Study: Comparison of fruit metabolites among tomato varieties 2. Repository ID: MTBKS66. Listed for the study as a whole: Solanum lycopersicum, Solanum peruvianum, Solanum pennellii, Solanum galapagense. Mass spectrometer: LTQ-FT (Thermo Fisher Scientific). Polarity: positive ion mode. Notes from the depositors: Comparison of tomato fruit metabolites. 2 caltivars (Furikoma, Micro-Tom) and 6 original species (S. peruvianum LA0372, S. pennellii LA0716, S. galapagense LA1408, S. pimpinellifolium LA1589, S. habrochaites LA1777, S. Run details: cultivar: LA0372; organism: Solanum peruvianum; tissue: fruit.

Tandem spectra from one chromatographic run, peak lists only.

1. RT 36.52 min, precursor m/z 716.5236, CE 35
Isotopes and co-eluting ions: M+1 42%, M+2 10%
575.4583 9999

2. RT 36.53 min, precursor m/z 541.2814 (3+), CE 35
736.5742 9999
491.4208 1087
509.7108 810
525.6760 719
680.1236 431
737.4109 422
497.6683 277

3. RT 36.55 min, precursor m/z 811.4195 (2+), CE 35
736.9371 9999
680.2713 4548
1165.4978 2042
788.5146 1586
681.0334 1351
722.7890 1246
666.4980 1156
793.7227 840
1164.5043 711
1222.5420 698
737.9028 676
1166.5012 549
1066.3977 472
728.1679 459
665.8078 445
1065.6013 424
994.3997 376
1221.5791 366
456.3430 271
801.9342 241
723.5991 232
1067.4404 228
995.5549 227
794.3717 213

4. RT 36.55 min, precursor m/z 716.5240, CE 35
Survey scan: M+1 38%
575.4394 9999

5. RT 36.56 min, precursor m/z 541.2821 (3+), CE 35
736.4929 9999
491.3132 1129
509.7249 821
525.8365 442
497.7954 387
679.8667 265
525.0635 246

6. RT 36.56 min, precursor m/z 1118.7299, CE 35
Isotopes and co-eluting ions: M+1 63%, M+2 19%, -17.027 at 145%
1104.2122 9999
941.7441 7968
892.5927 6137
1100.6251 5981
729.1537 4375
485.6938 3432
988.8810 2983
1060.5396 2817

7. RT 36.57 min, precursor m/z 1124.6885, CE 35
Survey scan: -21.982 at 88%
1066.6451 9999
1106.6367 2444
1065.6890 2231
995.5865 605
1105.7461 435
1067.6650 400
1096.5712 385
1038.6133 343
994.6912 246
1062.8324 216

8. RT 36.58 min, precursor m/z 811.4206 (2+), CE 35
736.8149 9999
680.4828 5849
737.5396 2450
788.4932 2088
1165.5332 1681
666.4142 1435
679.8607 1361
722.7542 1061
728.0043 859
1222.5735 838
1164.5615 781
1066.5297 718
794.0554 715
1166.5815 626
802.1396 501
793.4477 472
723.4543 359
1065.5117 353
681.3904 333
1221.4995 278
995.3843 245
538.3442 237
1067.4453 220
456.2578 219
994.4370 202

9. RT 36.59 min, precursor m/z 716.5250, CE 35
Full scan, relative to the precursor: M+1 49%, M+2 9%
575.4211 9999

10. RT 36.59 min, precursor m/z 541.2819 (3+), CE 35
736.5153 9999
491.3016 1255
509.6619 1005
525.6406 648
680.0259 489
497.8370 442
582.6576 228
626.1851 213
737.4669 207

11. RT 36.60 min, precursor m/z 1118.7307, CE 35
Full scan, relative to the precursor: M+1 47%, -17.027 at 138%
1042.4780 9999
1100.4768 5546
961.8691 5458
1064.1227 5327
485.4399 5209
1077.9634 5004
561.3657 4338
620.5664 3506
909.7211 3037
604.1965 2500
339.3683 2053
681.5520 943

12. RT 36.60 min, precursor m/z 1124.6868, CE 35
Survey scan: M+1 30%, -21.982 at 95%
1066.5883 9999
1106.6340 2484
1065.7172 2043
995.5541 767
1105.9010 558
1038.6830 427
1096.5867 394
1067.7009 286

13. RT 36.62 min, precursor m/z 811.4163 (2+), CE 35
736.7809 9999
680.5602 5336
737.4932 3886
1165.4802 1841
788.2968 1649
722.7306 1567
666.3026 1409
679.9385 1368
1164.5200 1143
793.5738 1105
788.9196 953
1222.5190 844
1166.4375 798
1066.4041 620
723.4957 570
802.1540 506
794.3597 393
1065.4475 389
995.5546 374
728.5139 373
666.9902 364
1221.5256 319
727.7829 312
1067.4991 278
308.2087 265
779.9618 224
1223.4841 208

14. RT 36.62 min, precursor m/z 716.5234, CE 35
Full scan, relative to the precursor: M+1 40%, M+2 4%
575.4235 9999

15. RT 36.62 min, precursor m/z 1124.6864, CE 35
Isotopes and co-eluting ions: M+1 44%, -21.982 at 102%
1066.6239 9999
1065.7830 3750
1106.6161 2553
995.5739 856
1105.8163 854
1038.5896 398
1096.5643 367
1067.6868 306
994.5404 303
864.4548 244

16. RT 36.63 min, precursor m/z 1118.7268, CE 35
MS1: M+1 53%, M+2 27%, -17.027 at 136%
624.5933 9999
664.1100 9970
505.1859 9555
1101.3003 9076
569.4969 8681
779.6650 6059
778.1464 5546
719.5775 5458
638.4915 4807
536.4525 4570
834.1202 4570
392.3484 4489
938.8483 3557
648.3629 2837
1104.2368 2492
681.3904 2356
908.5421 1688
455.2028 1557

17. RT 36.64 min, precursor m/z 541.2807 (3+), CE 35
736.5073 9999
491.2914 1220
509.7130 668
525.6635 547
680.0153 393
497.8912 356
737.4206 288

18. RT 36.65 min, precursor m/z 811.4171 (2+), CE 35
736.7148 9999
680.5788 4426
737.4205 4140
679.9599 2079
1165.5605 2008
788.3181 1864
666.3732 1771
722.9709 1627
793.6761 1373
1164.7059 1145
1222.5270 1005
788.9761 868
1166.5437 619
1066.4240 581
1065.4233 483
1223.6058 438
994.4229 410
995.4382 381
801.8212 329
308.2416 327
728.3878 324
1221.4680 290
681.4092 258
727.7315 239
794.4597 225
456.3395 209

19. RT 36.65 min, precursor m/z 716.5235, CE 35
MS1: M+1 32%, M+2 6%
575.4177 9999

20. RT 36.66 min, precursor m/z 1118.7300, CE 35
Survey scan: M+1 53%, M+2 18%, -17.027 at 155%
956.8881 9999
956.0154 9052
889.9180 7216
681.2964 6435
660.1019 6279
1099.7620 4379
614.2823 3857
828.3562 2717
1082.6428 2673
779.1100 1333

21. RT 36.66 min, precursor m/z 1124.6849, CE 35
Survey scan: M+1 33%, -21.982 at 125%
1066.6487 9999
1065.7755 3796
1106.6189 2320
1105.7946 917
995.6187 760
1096.6235 384
1038.5994 384
1067.5862 351
994.5825 337
864.4675 243
1062.6864 206

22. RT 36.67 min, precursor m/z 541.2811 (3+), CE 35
736.5238 9999
491.3456 1357
509.6822 861
525.6454 777
680.0963 438
737.3867 322
497.6796 254
582.6537 237

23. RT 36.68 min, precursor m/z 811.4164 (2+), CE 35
736.7640 9999
680.2650 4672
737.4851 3269
1165.5547 2018
788.2971 1736
680.9630 1511
666.4442 1456
722.7832 1291
793.6745 953
1164.5996 914
1066.3949 862
1222.5513 844
1166.5923 691
728.1157 662
789.0779 598
1065.5109 548
665.8231 478
802.0692 449
1221.5607 416
1067.4374 312
994.5041 306
723.6392 298
794.4361 287
1137.5261 254
1223.5486 251
995.3894 233
671.2651 220

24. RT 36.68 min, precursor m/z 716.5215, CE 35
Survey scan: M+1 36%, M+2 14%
575.4323 9999

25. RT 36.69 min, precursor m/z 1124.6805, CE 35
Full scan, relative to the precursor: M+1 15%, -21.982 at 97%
1066.5903 9999
1106.6256 2588
1065.7548 2231
995.7466 463
1105.7261 409
1067.6073 404
1096.7607 385
995.0916 341
1038.7058 327
864.5647 227

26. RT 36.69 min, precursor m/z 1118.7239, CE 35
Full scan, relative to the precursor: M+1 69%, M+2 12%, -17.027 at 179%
775.3167 9999
874.1866 8505
1100.9087 5683
956.8849 4336
987.5692 2971

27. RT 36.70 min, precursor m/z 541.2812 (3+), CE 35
736.5065 9999
491.3067 1312
509.6836 900
525.7221 645
680.0281 534
497.9009 318
582.8940 221

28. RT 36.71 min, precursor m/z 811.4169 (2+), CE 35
736.7717 9999
680.2821 4904
737.4891 3706
788.2365 1808
1165.5381 1649
666.4063 1623
681.0107 1575
793.6375 1192
722.7961 1083
1164.7023 999
789.0158 927
1066.5079 837
723.4864 745
1222.5513 646
1166.6078 480
1221.6221 443
802.0739 422
1065.3120 370
728.1303 331
1223.6038 316
994.7300 297
995.5025 245
671.2964 219
1067.5186 218
1359.4801 206
456.3208 202

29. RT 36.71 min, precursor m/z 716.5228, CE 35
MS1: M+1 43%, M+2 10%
575.5089 9999

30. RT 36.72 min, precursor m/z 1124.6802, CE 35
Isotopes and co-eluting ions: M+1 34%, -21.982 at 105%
1066.5750 9999
1065.5900 3545
1106.6329 2220
1105.6296 828
995.5531 588
1038.5972 394
1067.6125 358
994.6665 355
1096.6829 327

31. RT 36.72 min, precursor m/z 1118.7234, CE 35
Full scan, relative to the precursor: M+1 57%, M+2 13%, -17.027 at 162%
1100.4717 9999
664.1443 5829
779.2485 4121
870.4971 2759
1113.7322 2739
1002.2731 2169
1037.4246 1966
423.0656 1639
1091.9893 1562
667.5676 777

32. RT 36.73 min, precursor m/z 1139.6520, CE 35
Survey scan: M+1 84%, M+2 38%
1081.5306 9999
1121.5684 3657
1010.4531 374
1053.4806 289
1111.5527 272
1082.5596 228

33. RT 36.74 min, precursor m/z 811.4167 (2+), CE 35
736.7601 9999
680.2264 5566
737.4498 2978
788.3036 1881
1165.4585 1736
666.3541 1697
680.9979 1566
722.7999 1251
789.0764 909
1222.5012 846
1164.5056 731
1066.5562 688
1166.4935 566
793.2532 561
1065.5559 533
793.9415 532
728.0964 502
723.6627 490
1221.6733 410
802.1295 405
995.4804 388
994.5436 326
1223.6077 312
308.2437 308
456.2138 246
794.7089 207

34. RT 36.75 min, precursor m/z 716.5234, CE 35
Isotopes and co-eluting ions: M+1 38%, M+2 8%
575.4644 9999

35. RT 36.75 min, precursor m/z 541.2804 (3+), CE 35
736.5196 9999
491.3727 1442
509.7633 1023
525.7194 599
680.0021 458
497.9929 425
626.3535 219
582.6935 218

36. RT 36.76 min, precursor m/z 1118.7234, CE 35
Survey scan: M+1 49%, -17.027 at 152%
665.4962 9999
908.0939 6874
1068.7213 3689
647.4222 2856
663.8923 1940
1013.9944 1831
679.5709 1098
712.3655 1097

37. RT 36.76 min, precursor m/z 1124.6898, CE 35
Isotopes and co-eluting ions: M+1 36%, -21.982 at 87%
1066.6434 9999
1065.8196 2273
1106.6545 2182
1106.0256 815
995.6425 686
1038.5902 438
1096.6226 309
1067.6392 269
994.6322 229

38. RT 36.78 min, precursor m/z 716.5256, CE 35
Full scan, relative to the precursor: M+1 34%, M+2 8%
575.4233 9999

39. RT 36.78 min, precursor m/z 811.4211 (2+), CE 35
737.0588 9999
680.2523 4316
788.5226 2484
736.4522 2356
681.0091 1639
1165.5474 1601
666.2653 1424
793.8420 1274
1222.5054 1099
722.8151 1081
1164.5449 890
1066.4806 640
1166.5116 583
723.4656 530
995.4832 507
728.0583 502
667.0544 490
1065.5181 406
738.0499 333
1221.4852 297
994.4499 297
728.9989 286
802.1516 281

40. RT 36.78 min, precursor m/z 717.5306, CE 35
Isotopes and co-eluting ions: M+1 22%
576.6207 9999
575.9813 4030
